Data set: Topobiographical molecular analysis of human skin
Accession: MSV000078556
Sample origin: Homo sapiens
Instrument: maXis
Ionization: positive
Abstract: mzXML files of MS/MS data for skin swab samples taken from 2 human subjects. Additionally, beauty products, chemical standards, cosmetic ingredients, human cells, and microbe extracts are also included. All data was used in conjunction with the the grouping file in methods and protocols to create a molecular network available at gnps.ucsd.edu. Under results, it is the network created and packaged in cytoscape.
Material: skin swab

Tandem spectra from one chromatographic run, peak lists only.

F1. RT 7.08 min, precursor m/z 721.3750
167.0039  94 / 180.0972  94 / 184.1080  91 / 203.7789  123 / 209.1569  87 / 230.9519  87 / 315.1838  94 / 345.2044  105 / 350.3336  94 / 381.1106  192 / 486.6906  94 / 509.2310  94 / 539.3179  91 / 601.4253  482 / 641.4905  225 / 717.4786  120 / 719.4721  174 / 721.3766  1000

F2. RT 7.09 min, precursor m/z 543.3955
133.0848  89 / 134.0890  33 / 157.0882  26 / 177.1105  27 / 210.1137  30 / 221.1382  34 / 295.6849  28 / 436.7722  26 / 439.2505  27 / 494.8431  26 / 534.8839  281 / 535.3840  219 / 535.8841  68 / 537.3636  125 / 537.8622  72 / 541.3019  30 / 541.4514  35 / 543.3969  1000

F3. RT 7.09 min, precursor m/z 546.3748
102.0689  72 / 133.0874  174 / 177.1119  153 / 221.1341  79 / 265.1637  71 / 333.1800  71 / 337.1021  160 / 428.2553  71 / 534.8835  318 / 535.3864  220 / 535.8861  167 / 536.3887  136 / 537.3646  325 / 537.8625  174 / 543.3972  546 / 543.8981  1000 / 544.3979  410 / 546.3741  805

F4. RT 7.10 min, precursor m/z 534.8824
102.0679  95 / 149.1032  91 / 177.1108  136 / 204.0906  101 / 233.1203  107 / 245.9065  214 / 260.1487  303 / 349.7777  123 / 436.7702  145 / 437.2764  132 / 446.8270  101 / 497.3566  126 / 531.3670  196 / 532.3735  170 / 533.0782  158 / 533.3231  117 / 533.3788  221 / 534.8835  1000

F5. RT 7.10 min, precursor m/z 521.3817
133.0868  102 / 221.1373  47 / 329.3049  39 / 414.7604  42 / 417.7578  42 / 470.8609  54 / 504.3506  56 / 505.3581  45 / 512.8694  642 / 513.1191  58 / 513.3713  340 / 513.8745  153 / 514.3716  46 / 515.3438  126 / 515.8431  112 / 516.0117  42 / 519.3540  57 / 521.3842  1000

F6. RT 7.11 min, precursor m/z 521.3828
117.0889  25 / 124.0797  25 / 133.0845  91 / 177.1137  40 / 295.6905  35 / 318.2053  23 / 333.1853  34 / 414.7570  40 / 415.2626  38 / 505.3558  33 / 512.8702  561 / 513.3700  269 / 513.8755  167 / 514.8840  26 / 515.3483  100 / 515.8477  119 / 516.3521  24 / 521.3826  1000

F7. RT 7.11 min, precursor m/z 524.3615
102.0674  105 / 122.0608  79 / 133.0844  122 / 177.1113  92 / 377.2134  85 / 415.2568  85 / 417.2361  88 / 507.3646  72 / 512.8712  518 / 513.3715  507 / 513.8732  299 / 515.3469  516 / 515.8501  231 / 516.3478  88 / 521.3828  1000 / 521.8848  952 / 522.3853  286 / 524.3636  981

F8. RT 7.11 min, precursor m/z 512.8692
102.0665  98 / 124.0767  94 / 133.0861  303 / 155.1039  163 / 177.1095  121 / 221.1364  130 / 243.1552  91 / 371.7756  134 / 406.2430  303 / 414.7578  137 / 415.2639  127 / 417.2521  104 / 469.3220  124 / 501.3300  124 / 505.3577  222 / 509.8273  202 / 510.4362  121 / 512.8698  1000

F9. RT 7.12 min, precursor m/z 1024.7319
153.0688  92 / 155.1072  86 / 175.1372  70 / 189.1105  70 / 208.0726  70 / 251.0555  79 / 263.0203  89 / 319.2240  79 / 373.2299  79 / 407.1205  70 / 497.2430  76 / 522.2430  102 / 579.3726  73 / 595.3206  76 / 624.4038  70 / 918.7667  73 / 929.6308  95 / 1024.7325  1000

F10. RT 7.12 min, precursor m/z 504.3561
133.0871  160 / 177.1094  89 / 188.1058  91 / 199.1248  116 / 232.1270  80 / 285.2720  87 / 309.1982  123 / 395.2254  116 / 395.7296  110 / 406.2462  78 / 493.3366  391 / 493.8333  374 / 494.3400  187 / 501.3141  96 / 501.3814  84 / 501.8470  1000 / 502.3476  911 / 502.8524  279

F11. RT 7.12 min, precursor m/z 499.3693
133.0854  172 / 177.1122  43 / 221.1376  53 / 254.1489  46 / 265.1643  51 / 327.7676  47 / 377.2155  45 / 392.7449  99 / 395.2188  51 / 482.3380  65 / 490.8582  755 / 491.3575  483 / 491.8625  175 / 493.3352  237 / 493.8353  146 / 494.3416  66 / 496.4165  50 / 499.3715  1000

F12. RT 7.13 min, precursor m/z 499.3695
133.0848  69 / 221.1389  24 / 276.1558  25 / 285.2776  32 / 330.2366  25 / 384.2294  56 / 384.7328  40 / 392.7465  66 / 395.2219  44 / 446.8220  25 / 490.8576  692 / 491.3578  346 / 491.8612  72 / 492.3601  39 / 493.3368  263 / 493.8377  115 / 494.3423  49 / 499.3709  1000

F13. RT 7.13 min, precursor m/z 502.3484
133.0851  212 / 177.1129  107 / 221.1355  92 / 333.1858  121 / 384.7328  96 / 392.7443  123 / 439.2063  99 / 490.8551  838 / 491.3571  906 / 491.8588  268 / 492.3646  124 / 493.3325  847 / 493.8354  240 / 494.3331  95 / 499.3712  1000 / 499.8727  959 / 500.3745  300 / 502.3483  685

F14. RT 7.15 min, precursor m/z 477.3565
102.0678  42 / 124.0789  38 / 133.0847  111 / 177.1125  61 / 329.3071  44 / 362.2205  120 / 370.7333  70 / 373.2138  56 / 461.3271  38 / 468.8452  1000 / 469.3467  527 / 469.8492  107 / 470.3483  46 / 470.8503  46 / 471.3217  445 / 471.8242  151 / 472.3213  59 / 477.3574  606

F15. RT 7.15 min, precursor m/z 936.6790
108.0916  23 / 113.1347  24 / 133.0863  37 / 177.1108  40 / 184.1027  23 / 245.0625  26 / 260.1521  24 / 271.1625  26 / 281.1396  23 / 309.1827  26 / 329.3016  23 / 642.2654  25 / 765.5712  26 / 810.6241  24 / 919.6564  59 / 920.6540  28 / 933.4630  24 / 936.6819  1000

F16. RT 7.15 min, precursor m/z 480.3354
117.0892  106 / 133.0853  346 / 177.1102  198 / 254.1405  120 / 265.1640  100 / 363.2259  118 / 370.7340  137 / 373.2116  124 / 468.8450  578 / 469.3455  632 / 469.8454  320 / 471.3215  1000 / 471.8192  446 / 472.3223  189 / 477.3571  474 / 477.8595  667 / 478.3616  143 / 480.3371  783

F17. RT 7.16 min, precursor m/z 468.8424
133.0826  172 / 141.1141  107 / 151.0722  128 / 199.0979  93 / 217.1955  117 / 241.2558  138 / 306.7386  107 / 317.1813  93 / 362.2207  224 / 370.7358  128 / 371.7297  93 / 372.7922  100 / 373.2028  103 / 373.7064  93 / 435.3504  121 / 452.3807  107 / 467.3261  169 / 468.8414  1000

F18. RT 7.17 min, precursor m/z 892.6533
133.0851  29 / 159.1169  15 / 163.0760  16 / 177.1147  26 / 219.1295  14 / 247.1522  11 / 265.1626  16 / 285.2806  21 / 308.6812  11 / 309.1918  11 / 329.3090  14 / 666.4163  10 / 732.7602  10 / 875.6303  67 / 876.6340  35 / 877.6392  14 / 889.5339  13 / 892.6556  1000

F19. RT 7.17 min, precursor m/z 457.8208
133.0861  110 / 177.1106  121 / 210.1139  115 / 221.1409  67 / 340.2096  140 / 351.1991  152 / 438.3245  80 / 438.8221  66 / 446.8304  486 / 447.3318  613 / 447.8347  234 / 449.3077  948 / 449.8113  388 / 450.3069  105 / 450.8138  69 / 455.3435  405 / 455.8470  247 / 457.8212  1000

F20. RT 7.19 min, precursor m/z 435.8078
133.0850  190 / 188.1049  94 / 210.1130  87 / 221.1357  122 / 232.1246  98 / 254.1422  87 / 318.1921  141 / 329.1864  232 / 329.3091  79 / 329.6878  154 / 416.3012  79 / 424.8184  521 / 425.3184  305 / 425.8152  192 / 427.2954  1000 / 427.7998  386 / 433.8292  89 / 435.8087  738

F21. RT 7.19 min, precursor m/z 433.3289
133.0856  87 / 163.0751  87 / 188.1056  85 / 210.1155  161 / 265.1648  110 / 285.2827  96 / 318.1940  278 / 327.7621  92 / 329.1865  245 / 329.6855  204 / 416.3051  165 / 424.8180  1000 / 425.3182  550 / 425.8217  282 / 427.2948  947 / 427.7968  202 / 428.2979  87 / 433.3309  378

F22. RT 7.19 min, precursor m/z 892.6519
101.0602  112 / 103.0707  92 / 133.0852  100 / 173.1330  120 / 193.1233  96 / 227.1339  92 / 235.1434  96 / 255.1135  116 / 309.1739  92 / 476.3127  96 / 500.3781  133 / 531.8417  104 / 546.3730  108 / 574.7546  104 / 622.9097  104 / 875.6316  217 / 876.6224  129 / 892.6544  1000

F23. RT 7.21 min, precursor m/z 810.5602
105.0704  15 / 123.0822  15 / 265.1429  23 / 307.2562  16 / 337.0993  30 / 342.7709  18 / 345.2045  16 / 365.1374  20 / 421.1798  16 / 484.3518  16 / 499.2356  22 / 618.3281  16 / 779.5350  18 / 789.5842  24 / 806.6115  148 / 807.6092  30 / 808.6107  41 / 810.5619  1000

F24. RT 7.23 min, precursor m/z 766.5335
91.0548  19 / 135.1198  21 / 147.1163  19 / 233.1294  20 / 282.2887  18 / 283.2588  27 / 322.0828  17 / 379.2922  17 / 449.3026  39 / 663.5091  20 / 745.5569  17 / 745.6461  18 / 746.5640  23 / 762.5806  135 / 763.4990  21 / 763.5878  83 / 764.5950  19 / 766.5356  1000

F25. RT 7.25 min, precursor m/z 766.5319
95.0873  124 / 130.0192  129 / 230.0375  119 / 241.1289  119 / 338.1050  149 / 338.2476  134 / 365.1278  174 / 458.2036  129 / 468.2806  139 / 471.2581  154 / 541.4072  129 / 574.5925  129 / 629.7411  124 / 727.4418  124 / 762.5797  174 / 763.4548  134 / 763.6008  134 / 766.5361  1000

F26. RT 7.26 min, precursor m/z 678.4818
97.0652  21 / 135.0012  18 / 140.0792  18 / 164.0752  18 / 166.0983  19 / 313.2744  28 / 337.1035  586 / 338.1057  101 / 365.1354  749 / 366.1373  160 / 367.1453  47 / 480.3651  21 / 657.4899  20 / 658.5103  21 / 674.5313  56 / 675.4702  19 / 675.5361  105 / 678.4846  1000

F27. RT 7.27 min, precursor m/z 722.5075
145.1001  114 / 214.1532  110 / 293.0403  119 / 293.1526  123 / 297.2207  141 / 337.1019  137 / 384.2879  119 / 400.1985  110 / 414.3369  110 / 437.3383  114 / 447.2602  110 / 559.6223  119 / 578.5500  110 / 701.5294  160 / 718.5601  279 / 719.4438  260 / 720.4484  114 / 722.5085  1000

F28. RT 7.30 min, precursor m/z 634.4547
146.0957  41 / 150.0705  41 / 158.1028  34 / 173.0806  33 / 173.1382  49 / 229.1205  33 / 329.2439  41 / 337.1055  84 / 377.2275  59 / 419.2115  37 / 437.3647  33 / 613.4750  41 / 614.4901  64 / 631.4402  47 / 631.5063  41 / 632.4345  53 / 632.5121  46 / 634.4552  1000

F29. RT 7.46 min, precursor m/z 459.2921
97.0280  167 / 109.0275  109 / 118.0844  126 / 125.0226  130 / 127.0360  119 / 139.1162  102 / 153.0199  184 / 171.0289  188 / 199.0229  1000 / 217.0339  546 / 218.0358  140 / 219.0365  99 / 255.0859  133 / 273.0955  638 / 329.1563  311 / 443.3375  109 / 457.3546  417 / 457.7610  143

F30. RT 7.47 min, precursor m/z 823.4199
205.0211  90 / 221.1365  94 / 242.1487  94 / 287.1484  90 / 287.2090  94 / 297.2619  94 / 337.1040  187 / 355.2163  94 / 365.1354  327 / 366.1388  90 / 477.6977  104 / 481.2739  1000 / 482.2318  94 / 482.2744  356 / 508.3568  90 / 512.3316  90 / 819.5125  104 / 821.5678  115

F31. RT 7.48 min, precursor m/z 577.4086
133.0853  261 / 261.1054  308 / 309.2778  873 / 337.1066  377 / 365.1364  214 / 366.1384  123 / 367.1376  185 / 496.4156  500 / 497.4205  210 / 501.3738  442 / 539.3994  127 / 568.8987  185 / 569.4016  159 / 569.9008  156 / 574.4393  120 / 575.3455  130 / 575.3894  261 / 577.4100  1000

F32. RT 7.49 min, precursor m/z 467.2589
120.0833  83 / 121.1007  83 / 133.0861  86 / 175.1083  94 / 220.8439  94 / 223.1276  94 / 239.1417  79 / 243.0548  94 / 267.1636  83 / 291.2290  83 / 308.2621  94 / 310.1744  86 / 351.7065  98 / 360.1607  94 / 368.2192  86 / 456.3244  102 / 465.3316  184 / 467.2604  1000

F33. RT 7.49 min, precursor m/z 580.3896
249.1188  104 / 269.1757  112 / 299.7281  104 / 309.2795  243 / 310.2827  146 / 365.1328  123 / 441.3680  108 / 479.3879  146 / 480.3988  108 / 498.4251  149 / 501.3778  1000 / 502.3790  392 / 503.3727  116 / 568.8823  138 / 577.4126  250 / 577.9128  310 / 578.4171  254 / 580.3939  392

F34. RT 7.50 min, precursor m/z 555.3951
133.0824  72 / 163.0744  74 / 209.1151  60 / 221.1543  57 / 227.1685  64 / 309.2778  569 / 310.2799  156 / 365.1328  62 / 406.2668  52 / 479.3954  87 / 546.8825  233 / 547.3842  109 / 547.8845  64 / 549.3612  116 / 549.8594  52 / 553.3091  64 / 553.3618  60 / 555.3967  1000

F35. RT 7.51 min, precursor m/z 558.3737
301.1435  99 / 309.2767  1000 / 310.2780  195 / 391.2095  87 / 394.3103  81 / 479.3933  206 / 480.3965  87 / 481.3892  90 / 542.3827  93 / 546.8843  282 / 547.3802  163 / 547.8914  102 / 549.3610  166 / 555.3958  729 / 555.4913  81 / 555.9016  404 / 556.4064  221 / 558.3771  410

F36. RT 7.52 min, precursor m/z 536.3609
95.0863  90 / 123.0800  93 / 309.2777  1000 / 310.2810  403 / 393.2110  95 / 481.2479  82 / 499.3985  82 / 521.3426  90 / 524.8698  163 / 525.3735  210 / 525.8722  223 / 527.3553  177 / 527.8519  218 / 530.3298  84 / 533.3821  490 / 533.8846  390 / 534.3871  232 / 536.3658  444

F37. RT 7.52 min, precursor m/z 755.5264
97.1045  114 / 124.0824  110 / 133.0840  382 / 144.0770  110 / 146.0957  211 / 163.1115  145 / 177.1126  224 / 195.1380  215 / 219.2102  110 / 271.7096  114 / 283.2629  614 / 365.1349  899 / 366.1410  202 / 752.5061  110 / 752.5281  123 / 753.4820  132 / 753.5151  171 / 755.5278  1000

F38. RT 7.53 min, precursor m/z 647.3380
98.1042  42 / 142.9379  77 / 146.1101  47 / 149.0640  47 / 224.0791  49 / 231.1697  42 / 293.2174  47 / 310.2866  45 / 313.2791  54 / 337.1033  373 / 347.2485  51 / 454.2460  45 / 527.3882  286 / 528.3961  68 / 611.4136  51 / 645.0853  47 / 645.4064  54 / 647.3392  1000

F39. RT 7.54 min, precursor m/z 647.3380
109.1027  34 / 127.0754  44 / 135.1237  33 / 166.0830  34 / 183.1275  36 / 239.0884  90 / 243.1181  51 / 257.1658  35 / 292.2479  40 / 309.1234  50 / 337.1045  378 / 365.1356  107 / 527.3905  132 / 528.3958  41 / 609.4470  52 / 644.4693  36 / 645.4346  50 / 647.3400  1000

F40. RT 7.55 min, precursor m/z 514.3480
135.1154  119 / 164.0752  84 / 177.0893  113 / 309.2768  1000 / 310.2824  164 / 311.2538  132 / 313.2809  125 / 331.2183  90 / 499.3405  96 / 502.8574  174 / 503.3618  145 / 503.8543  219 / 505.3360  386 / 505.8354  145 / 506.3447  193 / 511.3688  473 / 511.8733  357 / 514.3493  460

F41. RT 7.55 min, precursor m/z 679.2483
105.0317  40 / 135.1121  24 / 169.1097  21 / 209.9237  22 / 243.1708  26 / 337.1031  525 / 338.1057  128 / 365.1345  1000 / 366.1392  243 / 367.1412  37 / 565.3986  28 / 661.0433  21

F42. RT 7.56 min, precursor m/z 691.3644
133.0832  45 / 190.1126  38 / 221.0774  77 / 230.1401  39 / 239.0891  44 / 283.1123  48 / 303.2321  40 / 337.1000  48 / 342.3148  39 / 357.3502  36 / 391.2865  49 / 571.4178  342 / 572.4184  122 / 589.4210  38 / 603.3039  38 / 681.4842  43 / 689.4870  133 / 691.3663  1000

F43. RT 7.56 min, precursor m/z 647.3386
142.9376  65 / 151.0341  48 / 195.0539  61 / 263.1301  52 / 331.2818  48 / 337.1019  445 / 338.1027  104 / 403.3429  54 / 483.3634  59 / 527.3911  143 / 528.3956  56 / 543.3801  63 / 567.4501  85 / 568.4899  56 / 626.4428  70 / 636.7504  52 / 645.4274  85 / 647.3389  1000

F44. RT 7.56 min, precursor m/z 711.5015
133.0840  178 / 155.0974  63 / 221.1375  80 / 283.2643  344 / 365.1346  952 / 366.1386  1000 / 367.1392  132 / 377.2170  67 / 421.2468  63 / 628.5026  162 / 633.4540  119 / 703.4924  67 / 705.9507  67 / 708.4396  61 / 708.4745  80 / 709.4374  90 / 709.6021  69 / 711.5038  989

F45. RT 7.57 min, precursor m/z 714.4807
98.0983  58 / 102.0660  61 / 113.0544  58 / 133.0857  236 / 177.1096  160 / 236.1689  61 / 283.2628  74 / 333.1911  74 / 377.2028  79 / 417.2194  67 / 441.2430  58 / 633.4510  333 / 635.3966  58 / 635.4490  88 / 711.5032  566 / 712.0069  1000 / 712.5094  497 / 714.4803  414

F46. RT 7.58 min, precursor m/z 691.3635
117.0875  70 / 133.0851  119 / 177.1127  44 / 237.0731  69 / 239.0844  58 / 270.2858  50 / 385.7930  50 / 571.4173  268 / 572.4276  144 / 672.4588  45 / 680.9722  154 / 681.4734  80 / 681.9841  57 / 683.4501  89 / 683.9678  51 / 684.4525  71 / 689.4943  400 / 691.3665  1000

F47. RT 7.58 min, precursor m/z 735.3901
142.9355  44 / 221.0803  39 / 233.1799  43 / 239.0816  49 / 287.1413  47 / 332.1688  37 / 337.1024  76 / 338.1041  40 / 382.2251  36 / 527.3898  41 / 615.4436  378 / 616.4459  91 / 631.4406  44 / 634.4609  132 / 655.4969  37 / 731.5665  40 / 732.5889  41 / 735.3936  1000

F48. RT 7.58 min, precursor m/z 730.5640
91.0559  55 / 142.9409  45 / 167.0888  45 / 245.1153  46 / 275.1680  52 / 299.2430  48 / 337.1066  52 / 367.9407  46 / 421.3654  48 / 505.3923  60 / 615.4390  231 / 633.4534  1000 / 634.4551  337 / 635.4624  93 / 649.4216  52 / 701.9255  52 / 713.5379  50 / 730.5662  312

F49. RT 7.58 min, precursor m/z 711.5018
133.0838  61 / 177.1161  70 / 243.0932  83 / 244.1079  57 / 365.1355  949 / 366.1392  1000 / 367.1397  267 / 368.1479  85 / 628.4985  546 / 629.4992  167 / 630.5033  87 / 633.4541  583 / 634.4588  70 / 635.4581  81 / 694.3821  59 / 708.4155  68 / 709.4286  95 / 711.5063  385

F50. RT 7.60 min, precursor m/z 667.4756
111.0697  46 / 117.0892  69 / 133.0841  175 / 177.1078  49 / 309.2783  62 / 325.1952  115 / 365.1347  134 / 366.1396  58 / 377.2083  60 / 569.3004  54 / 584.4767  100 / 586.4691  62 / 589.4270  198 / 590.4338  74 / 655.3508  52 / 664.4195  49 / 665.4354  48 / 667.4781  1000

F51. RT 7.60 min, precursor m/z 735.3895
129.1049  36 / 147.1163  31 / 205.1309  44 / 227.1338  40 / 266.1734  33 / 396.9398  36 / 484.5440  35 / 597.9285  33 / 615.4415  334 / 616.4448  128 / 617.4534  34 / 634.4604  36 / 635.4612  40 / 655.4966  52 / 699.4836  35 / 732.4549  38 / 733.4785  33 / 735.3933  1000

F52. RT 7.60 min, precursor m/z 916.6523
159.1143  157 / 247.9321  137 / 309.2775  803 / 319.9294  153 / 321.9266  205 / 339.9413  149 / 545.9500  161 / 565.9719  394 / 657.9587  229 / 677.9784  414 / 678.0225  153 / 779.4141  177 / 789.9915  474 / 790.9781  153 / 912.5020  333 / 913.5128  277 / 914.5027  153 / 916.6614  1000

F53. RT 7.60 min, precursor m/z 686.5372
133.0826  171 / 142.9337  93 / 211.1563  100 / 227.1937  100 / 267.0629  115 / 386.3253  93 / 483.3862  119 / 571.3977  115 / 589.4291  349 / 590.4354  178 / 602.3215  108 / 665.3489  123 / 669.5126  156 / 680.9769  123 / 681.4725  97 / 683.4418  141 / 683.5082  156 / 686.5374  1000

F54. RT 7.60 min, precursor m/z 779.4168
99.0437  39 / 152.0791  38 / 267.1686  38 / 294.2121  39 / 355.2425  57 / 435.2075  39 / 435.3053  42 / 465.3173  47 / 466.3264  44 / 479.3401  39 / 509.3478  39 / 659.4658  254 / 660.4731  144 / 661.4818  44 / 677.4745  44 / 678.4811  165 / 679.4891  92 / 779.4181  1000

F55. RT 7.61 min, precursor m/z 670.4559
124.0833  63 / 133.0850  133 / 144.0721  68 / 149.0601  79 / 202.1136  63 / 221.1362  147 / 325.2006  93 / 360.1782  86 / 365.1371  121 / 377.2083  65 / 415.2560  63 / 589.4266  175 / 659.4656  82 / 662.4470  75 / 667.4808  1000 / 667.9778  988 / 668.4810  536 / 670.4548  636

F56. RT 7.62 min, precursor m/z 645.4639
133.0839  171 / 144.0769  43 / 149.0598  53 / 177.1114  57 / 178.1158  54 / 211.1352  42 / 250.1178  39 / 258.1934  36 / 283.1734  48 / 337.1021  36 / 625.4821  36 / 636.9518  103 / 637.4577  35 / 642.5126  336 / 643.3986  49 / 643.4588  39 / 643.5195  229 / 645.4661  1000

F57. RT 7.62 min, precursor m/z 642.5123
133.0867  177 / 165.0903  113 / 177.1127  118 / 221.1366  242 / 313.3022  161 / 317.6978  110 / 319.7607  134 / 341.7741  183 / 357.3327  118 / 399.2645  110 / 439.3572  137 / 524.8287  151 / 525.3392  215 / 625.4862  357 / 626.4884  161 / 636.9479  672 / 637.4539  215 / 642.5153  1000

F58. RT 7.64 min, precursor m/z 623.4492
125.0972  31 / 131.0721  28 / 133.0838  57 / 146.0956  29 / 174.1415  29 / 177.1120  49 / 275.2108  29 / 282.1338  37 / 293.2064  44 / 485.3426  42 / 574.7067  29 / 607.4464  36 / 608.4275  42 / 614.9439  110 / 615.4388  79 / 621.3106  36 / 621.3977  110 / 623.4514  1000

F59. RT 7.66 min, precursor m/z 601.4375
102.0660  46 / 111.0737  27 / 133.0845  114 / 177.1118  73 / 221.1397  44 / 265.1681  39 / 335.4160  31 / 365.1361  137 / 366.1433  30 / 377.2120  29 / 592.9232  169 / 593.4280  49 / 593.9354  47 / 595.3997  48 / 595.9164  60 / 598.4858  75 / 599.4867  49 / 601.4382  1000

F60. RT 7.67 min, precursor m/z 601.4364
133.0859  152 / 136.0775  49 / 164.1160  57 / 177.1152  81 / 243.1558  49 / 261.1826  51 / 365.1350  223 / 366.1355  103 / 376.2088  51 / 542.8793  51 / 581.4092  55 / 592.9256  134 / 593.4263  63 / 595.4277  53 / 598.4616  81 / 598.4966  108 / 599.4851  63 / 601.4398  1000

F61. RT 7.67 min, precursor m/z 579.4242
102.0685  58 / 133.0836  117 / 177.1071  51 / 203.1438  37 / 283.1500  42 / 309.2737  42 / 337.1015  59 / 365.1346  41 / 429.2892  53 / 441.2220  46 / 471.3382  41 / 549.3978  44 / 570.9118  210 / 571.4127  226 / 571.9127  51 / 573.3859  44 / 573.8924  49 / 579.4261  1000

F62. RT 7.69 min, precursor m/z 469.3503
109.0985  44 / 133.0850  88 / 135.0867  47 / 153.1673  46 / 157.0893  40 / 175.0953  54 / 201.1505  42 / 213.1119  67 / 239.1472  226 / 245.2244  44 / 300.2998  51 / 408.3372  66 / 411.3276  86 / 449.3847  243 / 450.3855  148 / 453.3447  51 / 467.3448  52 / 469.3509  1000

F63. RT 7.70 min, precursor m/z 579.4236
102.0680  70 / 131.0641  68 / 177.1156  81 / 221.1440  73 / 265.1042  76 / 265.1366  68 / 298.1573  70 / 365.1313  78 / 377.2102  94 / 421.2326  73 / 441.3014  78 / 556.8604  70 / 570.9118  162 / 571.4159  136 / 572.4216  78 / 573.3892  78 / 576.3962  81 / 579.4259  1000

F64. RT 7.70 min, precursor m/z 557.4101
117.0883  37 / 133.0859  89 / 144.0761  50 / 223.0609  43 / 286.0056  42 / 313.2760  47 / 371.0978  41 / 372.1014  36 / 373.1009  67 / 375.1954  36 / 539.3900  53 / 548.9009  283 / 549.4002  158 / 549.9008  90 / 549.9573  46 / 551.3712  73 / 551.8770  93 / 557.4118  1000

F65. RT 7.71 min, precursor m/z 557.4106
133.0841  91 / 135.1052  59 / 177.1129  105 / 181.0939  55 / 224.0647  51 / 227.1640  73 / 255.1580  55 / 314.2751  50 / 327.1946  50 / 355.0653  56 / 372.1082  55 / 421.2371  54 / 523.3968  52 / 548.9010  151 / 549.4017  234 / 549.9081  56 / 551.3732  61 / 557.4120  1000

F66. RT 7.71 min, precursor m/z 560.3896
133.0862  372 / 149.0931  113 / 213.0520  113 / 228.1718  143 / 265.1593  121 / 313.2682  134 / 437.2803  130 / 525.3853  138 / 529.3459  121 / 544.3763  121 / 548.8954  342 / 549.3943  203 / 549.9020  143 / 551.3730  351 / 557.4113  744 / 557.9136  900 / 558.4250  372 / 560.3915  1000

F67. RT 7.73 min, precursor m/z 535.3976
133.0845  33 / 146.0933  24 / 177.1118  35 / 178.1177  24 / 186.1206  25 / 243.1535  27 / 313.3045  26 / 414.7582  30 / 493.3261  30 / 518.3760  28 / 526.8854  446 / 527.3881  194 / 527.8868  204 / 528.3859  37 / 529.3615  204 / 529.8632  93 / 533.3810  39 / 535.3991  1000

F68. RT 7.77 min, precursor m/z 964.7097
117.0957  33 / 133.0875  34 / 176.0990  27 / 249.1566  26 / 265.1722  49 / 392.2758  27 / 469.2620  26 / 523.3618  42 / 539.3460  27 / 552.3702  28 / 661.3909  28 / 780.0405  29 / 818.8585  32 / 947.6898  57 / 948.6920  68 / 949.7090  31 / 962.5864  28 / 964.7153  1000

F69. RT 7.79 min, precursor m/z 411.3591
95.0894  73 / 109.0965  75 / 143.1050  49 / 145.1050  45 / 147.1164  79 / 159.1194  49 / 161.1042  59 / 179.1727  57 / 188.1523  53 / 191.1746  53 / 201.1680  57 / 233.1205  47 / 234.2328  47 / 255.2088  51 / 395.3679  67 / 396.4160  51 / 409.3020  61 / 411.3609  1000

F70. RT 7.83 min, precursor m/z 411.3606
105.0694  38 / 107.0506  46 / 123.1131  33 / 125.0586  36 / 133.0862  76 / 133.1091  33 / 135.1145  58 / 147.0802  33 / 149.1076  39 / 174.0944  41 / 207.2104  36 / 271.1953  36 / 273.2586  49 / 329.2981  44 / 364.1638  35 / 396.3997  35 / 396.4351  41 / 411.3620  1000

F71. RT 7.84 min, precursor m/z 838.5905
110.1018  62 / 115.1099  38 / 227.1261  60 / 270.7307  49 / 337.1047  95 / 337.8748  43 / 338.1050  64 / 365.1350  70 / 523.3604  339 / 524.3610  79 / 525.3588  40 / 554.3159  40 / 591.3548  43 / 613.3454  52 / 818.6219  48 / 834.6372  173 / 835.6427  75 / 838.5928  1000

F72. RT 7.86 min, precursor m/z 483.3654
107.0854  95 / 112.0845  103 / 141.1127  234 / 141.1639  91 / 149.1320  99 / 171.0949  111 / 189.1135  91 / 222.1549  119 / 229.1370  103 / 239.1499  99 / 373.7491  111 / 383.3242  99 / 436.3728  131 / 450.2972  91 / 465.3539  111 / 465.3857  123 / 481.3586  143 / 483.3685  1000

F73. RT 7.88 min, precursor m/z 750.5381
111.0803  18 / 125.1310  19 / 133.0835  23 / 159.0518  19 / 173.1514  57 / 175.1373  19 / 233.1719  34 / 337.1007  23 / 339.1077  23 / 365.1403  31 / 476.8207  19 / 485.3852  19 / 729.5590  42 / 730.5679  27 / 746.5867  96 / 747.5926  120 / 748.5969  19 / 750.5410  1000

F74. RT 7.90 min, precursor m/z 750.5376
97.0653  65 / 109.1012  71 / 119.0854  73 / 135.1191  63 / 191.1337  65 / 231.1925  63 / 234.1658  68 / 289.2511  84 / 315.1982  71 / 337.1043  118 / 365.1317  102 / 481.8565  68 / 697.5292  81 / 733.5137  73 / 746.5899  149 / 747.5831  107 / 748.5242  65 / 750.5415  1000
